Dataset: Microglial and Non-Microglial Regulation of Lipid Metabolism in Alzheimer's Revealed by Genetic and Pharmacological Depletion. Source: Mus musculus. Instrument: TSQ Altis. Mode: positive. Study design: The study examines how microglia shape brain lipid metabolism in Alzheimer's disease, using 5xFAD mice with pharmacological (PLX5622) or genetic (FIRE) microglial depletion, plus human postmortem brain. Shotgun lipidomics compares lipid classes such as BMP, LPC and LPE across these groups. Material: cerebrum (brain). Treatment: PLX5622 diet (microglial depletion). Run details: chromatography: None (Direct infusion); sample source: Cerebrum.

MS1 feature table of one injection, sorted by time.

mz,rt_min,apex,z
745.8,0.40,4.8e5,-
750.9,0.40,3.8e5,-
996.1,0.40,2.8e5,-
746.4,0.42,7.7e5,-
732.0,0.42,4.7e5,-
905.7,0.42,3.2e5,-
931.9,0.42,3.1e5,-
962.7,0.42,3.0e5,-
910.0,0.43,3.3e5,-
649.0,0.43,2.9e5,-
571.6,0.45,4.6e5,-
875.3,0.45,3.1e5,-
886.2,0.45,2.8e5,-
937.6,0.48,3.2e5,-
918.3,0.48,2.9e5,-
551.0,0.48,2.9e5,-
715.6,0.48,2.8e5,-
730.6,0.50,7.5e5,-
898.7,0.50,4.2e5,-
605.3,0.50,3.0e5,-
903.4,0.50,2.8e5,-
824.2,0.52,4.6e5,-
862.4,0.52,3.8e5,-
952.8,0.52,2.9e5,-
914.5,0.53,4.3e5,-
703.8,0.53,3.7e5,-
716.5,0.53,3.4e5,-
826.9,0.55,4.3e5,-
931.2,0.55,3.2e5,-
864.4,0.57,3.8e5,-
878.3,0.57,3.1e5,-
730.3,0.58,5.6e5,-
946.5,0.58,3.5e5,-
953.7,0.58,3.0e5,-
595.6,0.60,4.2e5,-
623.6,0.62,4.1e5,-
973.7,0.62,3.3e5,-
599.7,0.62,3.2e5,-
728.9,0.62,3.2e5,-
866.6,0.63,3.6e5,-
928.8,0.63,3.5e5,-
647.2,0.63,3.0e5,-
991.6,0.63,3.0e5,-
980.8,0.63,2.9e5,-
858.5,0.65,3.7e5,-
882.8,0.65,2.9e5,-
983.3,0.65,2.8e5,-
830.2,0.67,5.3e5,-
946.9,0.67,4.3e5,-
717.7,0.67,3.4e5,-
923.5,0.67,3.1e5,-
750.8,0.68,5.9e5,-
687.0,0.68,3.3e5,-
958.3,0.68,3.2e5,-
936.7,0.68,2.8e5,-
625.3,0.70,3.6e5,1
910.6,0.70,3.0e5,-
997.5,0.72,3.1e5,-
868.9,0.72,2.9e5,-
749.8,0.73,5.4e5,-
674.8,0.73,4.6e5,-
979.4,0.73,3.0e5,-
720.0,0.73,3.0e5,-
733.8,0.75,4.4e5,-
897.0,0.75,3.2e5,-
624.6,0.77,3.7e5,-
962.2,0.77,3.1e5,1
867.5,0.77,3.0e5,-
994.8,0.77,2.9e5,1
914.2,0.78,4.1e5,-
906.6,0.78,3.2e5,-
690.1,0.78,3.1e5,-
916.9,0.80,3.2e5,-
903.9,0.80,3.1e5,-
929.1,0.80,2.9e5,-
896.5,0.82,4.5e5,-
715.3,0.82,2.9e5,-
826.3,0.83,5.0e5,-
601.7,0.83,4.3e5,-
873.6,0.83,3.4e5,-
968.4,0.83,3.0e5,-
949.2,0.83,2.9e5,-
752.8,0.85,6.3e5,-
945.8,0.85,4.9e5,-
827.7,0.85,4.0e5,-
870.0,0.85,3.3e5,-
893.5,0.85,2.9e5,-
579.4,0.87,4.4e5,-
895.8,0.87,3.4e5,-
932.9,0.87,3.0e5,-
996.6,0.87,2.9e5,-
728.6,0.89,3.6e5,-
718.2,0.89,3.5e5,-
938.2,0.89,2.8e5,-
752.2,0.90,6.3e5,-
651.7,0.90,6.1e5,-
874.1,0.90,2.9e5,-
589.5,0.92,3.0e5,-
930.7,0.94,3.7e5,-
716.6,0.94,3.4e5,-
